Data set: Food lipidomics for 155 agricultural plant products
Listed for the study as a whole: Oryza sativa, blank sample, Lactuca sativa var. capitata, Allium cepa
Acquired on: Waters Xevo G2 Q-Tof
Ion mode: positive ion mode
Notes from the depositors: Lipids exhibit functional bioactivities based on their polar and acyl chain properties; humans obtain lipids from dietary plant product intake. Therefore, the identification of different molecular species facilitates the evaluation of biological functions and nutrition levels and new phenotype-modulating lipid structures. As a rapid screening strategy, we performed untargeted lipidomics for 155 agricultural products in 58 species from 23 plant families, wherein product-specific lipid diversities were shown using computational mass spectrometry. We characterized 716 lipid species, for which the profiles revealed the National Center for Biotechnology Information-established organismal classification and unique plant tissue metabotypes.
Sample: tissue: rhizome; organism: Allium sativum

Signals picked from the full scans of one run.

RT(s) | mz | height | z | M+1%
162 | 371.0972 | 3.3e2 | - | -
162 | 460.2787 | 3.1e2 | - | -
163 | 209.1548 | 4.1e2 | - | -
163 | 445.3988 | 3.9e2 | - | -
163 | 142.1161 | 3.0e2 | - | -
163 | 211.1685 | 2.9e2 | - | -
163 | 227.2076 | 2.7e2 | - | -
163 | 600.4076 | 7.6e2 | - | -
163 | 328.3220 | 6.2e2 | - | -
163 | 601.4239 | 8.0e2 | - | -
163 | 175.1501 | 3.5e2 | - | -
163 | 301.2207 | 5.3e2 | - | -
164 | 175.1458 | 4.3e2 | - | -
164 | 129.0960 | 4.0e2 | - | -
164 | 151.1211 | 3.4e2 | - | -
164 | 155.1147 | 2.9e2 | - | -
165 | 338.3390 | 2.3e2 | - | -
165 | 169.1344 | 5.2e2 | - | -
165 | 125.1072 | 3.3e2 | - | -
165 | 171.1509 | 5.6e2 | - | -
165 | 502.9046 | 3.5e2 | - | -
165 | 272.2781 | 2.7e2 | - | -
166 | 182.9802 | 2.4e2 | - | -
166 | 502.9127 | 6.5e2 | - | -
166 | 338.3335 | 5.5e2 | - | -
166 | 197.0008 | 2.9e2 | - | -
167 | 500.9115 | 4.6e2 | - | -
167 | 228.1931 | 2.8e2 | - | -
167 | 391.2858 | 5.1e2 | - | -
167 | 502.9281 | 4.0e2 | - | -
167 | 271.2712 | 6.1e2 | - | -
167 | 147.9329 | 8.1e2 | - | -
168 | 190.9593 | 8.5e2 | - | -
168 | 170.1279 | 5.5e2 | - | -
168 | 566.3969 | 5.1e2 | - | -
169 | 279.1601 | 4.2e2 | - | -
169 | 600.4105 | 2.7e2 | - | -
169 | 153.0930 | 3.0e2 | - | -
169 | 328.3190 | 8.8e2 | - | -
169 | 391.2920 | 3.3e2 | - | -
170 | 207.1578 | 3.7e2 | - | -
170 | 169.1321 | 4.7e2 | - | -
170 | 173.1327 | 2.7e2 | - | -
170 | 128.1103 | 2.5e2 | - | -
171 | 129.0994 | 3.3e2 | - | -
171 | 211.1716 | 2.9e2 | - | -
171 | 169.1362 | 2.9e2 | - | -
171 | 444.3795 | 2.8e2 | - | -
171 | 226.1808 | 2.5e2 | - | -
171 | 193.1589 | 4.3e2 | - | -
171 | 417.3665 | 2.4e2 | - | -
172 | 149.9283 | 6.3e2 | - | -
172 | 137.1045 | 3.3e2 | - | -
172 | 171.1319 | 3.2e2 | - | -
172 | 181.1616 | 2.7e2 | - | -
172 | 155.1136 | 2.7e2 | - | -
172 | 444.3679 | 2.7e2 | - | -
172 | 445.3975 | 4.6e2 | - | -
172 | 152.0783 | 3.0e2 | - | -
172 | 279.1557 | 2.7e2 | - | -
172 | 182.9835 | 3.9e2 | - | -
173 | 147.9270 | 5.0e2 | - | -
173 | 169.1334 | 4.6e2 | - | -
173 | 567.3812 | 3.2e2 | - | -
173 | 199.1731 | 2.7e2 | - | -
174 | 190.9578 | 6.8e2 | - | -
174 | 149.0217 | 5.2e2 | - | -
174 | 566.3747 | 8.9e2 | - | -
174 | 149.0245 | 4.1e2 | - | -
175 | 371.0993 | 3.0e2 | - | -
175 | 207.1571 | 2.4e2 | - | -
175 | 188.9548 | 6.3e2 | - | -
175 | 301.2190 | 4.0e2 | - | -
176 | 301.2160 | 4.5e2 | - | -
176 | 311.3217 | 3.5e2 | - | -
176 | 197.0012 | 3.1e2 | - | -
176 | 187.1263 | 3.0e2 | - | -
176 | 128.1074 | 2.6e2 | - | -
177 | 381.2983 | 3.5e2 | - | -
177 | 169.1319 | 4.3e2 | - | -
177 | 341.3199 | 2.6e2 | - | -
177 | 149.0259 | 4.3e2 | - | -
178 | 812.5548 | 2.7e2 | - | -
178 | 171.1452 | 7.5e2 | - | -
178 | 149.0225 | 7.5e2 | - | -
179 | 566.3756 | 6.3e2 | - | -
179 | 169.1279 | 5.5e2 | - | -
179 | 285.2237 | 3.1e2 | - | -
179 | 170.1332 | 4.4e2 | - | -
179 | 328.3183 | 3.0e2 | - | -
180 | 170.1286 | 5.0e2 | - | -
180 | 169.1339 | 5.7e2 | - | -
180 | 153.1288 | 4.2e2 | - | -
180 | 156.1380 | 2.7e2 | - | -
181 | 190.9569 | 8.2e2 | - | -
181 | 310.3108 | 8.1e2 | - | -
181 | 207.1604 | 3.8e2 | - | -
181 | 368.4164 | 2.8e2 | - | -
181 | 449.3382 | 2.8e2 | - | -
182 | 149.9320 | 8.6e2 | - | -
182 | 147.9330 | 8.3e2 | - | -
182 | 171.1451 | 4.4e2 | - | -
182 | 251.1307 | 2.3e2 | - | -
182 | 567.3854 | 2.3e2 | - | -
182 | 600.4217 | 3.1e2 | - | -
182 | 478.3511 | 2.4e2 | - | -
182 | 139.1205 | 3.4e2 | - | -
183 | 171.1478 | 8.0e2 | - | -
183 | 207.1622 | 2.4e2 | - | -
185 | 423.3249 | 4.7e2 | - | -
185 | 199.1770 | 2.9e2 | - | -
187 | 422.3282 | 8.1e2 | - | -
187 | 252.1384 | 2.8e2 | - | -
187 | 815.5808 | 2.7e2 | - | -
187 | 803.5395 | 6.6e2 | 1 | 23
187 | 445.1163 | 3.1e2 | - | -
188 | 798.5746 | 6.1e2 | 1 | 78
188 | 814.5638 | 5.4e2 | - | -
188 | 414.2648 | 4.9e2 | - | -
188 | 199.1688 | 3.9e2 | - | -
188 | 566.3731 | 3.8e2 | - | -
189 | 265.1431 | 4.3e2 | - | -
189 | 195.1271 | 3.0e2 | - | -
189 | 261.1403 | 2.8e2 | - | -
189 | 574.9228 | 2.6e2 | - | -
191 | 147.0649 | 3.4e2 | - | -
191 | 183.1447 | 2.5e2 | - | -
191 | 128.1063 | 2.7e2 | - | -
192 | 171.1431 | 6.1e2 | - | -
192 | 798.5591 | 4.4e2 | 1 | 40
192 | 259.1905 | 3.7e2 | - | -
192 | 796.5371 | 3.1e2 | - | -
192 | 149.9279 | 5.5e2 | - | -
192 | 259.1821 | 4.1e2 | - | -
192 | 413.2597 | 7.2e2 | - | -
192 | 280.1583 | 3.6e2 | - | -
193 | 147.9302 | 7.7e2 | - | -
193 | 173.0777 | 2.9e2 | - | -
193 | 566.3816 | 7.2e2 | - | -
193 | 515.2785 | 3.3e2 | - | -
193 | 217.1057 | 3.0e2 | - | -
194 | 188.9585 | 8.0e2 | - | -
194 | 190.9590 | 8.6e2 | - | -
194 | 171.1496 | 7.8e2 | - | -
194 | 170.1282 | 6.7e2 | - | -
194 | 372.3194 | 3.0e2 | - | -
195 | 183.1393 | 6.5e2 | - | -
195 | 188.9562 | 8.0e2 | - | -
196 | 580.4618 | 7.2e2 | 1 | 26
196 | 170.1322 | 6.1e2 | - | -
196 | 169.1329 | 4.8e2 | - | -
196 | 580.4519 | 6.7e2 | - | -
196 | 774.5479 | 3.6e2 | - | -
197 | 301.2123 | 3.4e2 | - | -
197 | 413.2692 | 4.2e2 | - | -
197 | 784.5603 | 2.4e2 | - | -
197 | 622.5025 | 3.7e2 | - | -
197 | 478.3475 | 2.5e2 | - | -
197 | 209.0831 | 3.8e2 | - | -
198 | 422.3363 | 2.6e2 | - | -
198 | 170.1236 | 6.5e2 | - | -
198 | 312.3245 | 5.5e2 | 1 | 23
198 | 450.3678 | 4.6e2 | - | -
198 | 790.5534 | 3.8e2 | - | -
198 | 207.1605 | 2.3e2 | - | -
198 | 190.9571 | 6.6e2 | - | -
198 | 791.5629 | 3.8e2 | - | -
199 | 538.3753 | 7.3e2 | - | -
199 | 567.3906 | 3.2e2 | - | -
199 | 251.1899 | 2.3e2 | - | -
199 | 149.9279 | 9.3e2 | - | -
199 | 169.1313 | 3.3e2 | - | -
199 | 128.1019 | 2.5e2 | - | -
199 | 790.5660 | 3.6e2 | - | -
200 | 171.1340 | 3.8e2 | - | -
200 | 369.3792 | 3.5e2 | - | -
200 | 360.3219 | 6.9e2 | - | -
200 | 322.3219 | 3.3e2 | - | -
200 | 183.1486 | 3.2e2 | - | -
200 | 303.3085 | 2.9e2 | - | -
201 | 392.2754 | 5.2e2 | - | -
202 | 251.1798 | 2.6e2 | - | -
202 | 280.1624 | 2.5e2 | - | -
203 | 207.1569 | 2.5e2 | - | -
204 | 1170.9116 | 6.2e2 | - | -
204 | 875.5475 | 4.2e2 | - | -
204 | 1177.8849 | 5.7e2 | - | -
204 | 615.4046 | 5.4e2 | - | -
204 | 857.5146 | 5.4e2 | 1 | 61
204 | 436.3442 | 3.2e2 | - | -
204 | 622.5062 | 2.8e2 | - | -
205 | 601.4310 | 4.8e2 | - | -
205 | 321.3237 | 4.4e2 | - | -
205 | 301.2181 | 3.2e2 | - | -
205 | 199.1680 | 3.0e2 | - | -
205 | 799.5715 | 2.7e2 | - | -
205 | 597.4963 | 3.5e2 | - | -
205 | 142.1209 | 2.3e2 | - | -
206 | 772.5509 | 3.8e2 | - | -
206 | 251.1331 | 2.7e2 | - | -
